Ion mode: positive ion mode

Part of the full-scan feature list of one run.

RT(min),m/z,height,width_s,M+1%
3.98,334.145,2.9e1,2,-
3.98,553.158,2.2e1,6,-
3.98,110.020,1.3e1,5,-
3.98,145.928,7.1e0,4,-
4.00,115.967,1.2e1,8,-
4.01,102.094,2.9e1,15,-
4.01,111.972,5.7e0,4,-
4.02,561.040,1.6e1,4,-
4.03,177.055,3.4e1,3,-
4.03,209.152,2.8e1,3,-
4.03,661.303,1.0e1,3,-
4.04,102.091,2.4e1,11,-
4.04,127.038,1.4e1,4,-
4.04,139.988,7.6e0,6,-
4.04,142.962,6.1e0,2,-
4.06,1746.336,3.6e1,4,-
4.06,331.550,2.1e1,3,-
4.06,900.117,1.8e1,4,-
4.06,1975.982,1.5e1,3,-
4.06,1976.490,1.5e1,2,-
4.07,1151.283,3.2e1,5,-
4.07,564.145,1.7e1,5,-
4.07,1167.257,1.0e1,3,-
4.07,583.113,1.0e1,3,-
4.08,330.549,3.7e1,5,-
4.08,666.068,2.7e1,3,-
4.08,708.071,1.9e1,5,-
4.08,107.074,5.1e0,7,-
4.08,957.129,1.8e1,2,-
4.08,197.119,7.1e0,4,-
4.09,593.124,3.8e1,5,-
4.09,635.100,7.1e0,3,-
4.10,605.118,7.1e0,4,-
4.12,151.041,2.1e1,3,-
4.12,197.112,5.1e0,5,-
4.13,678.130,6.1e0,6,-
4.14,177.056,2.4e1,4,-
4.14,111.985,1.1e1,7,-
4.14,482.116,8.1e0,4,-
4.14,457.123,5.1e0,3,-
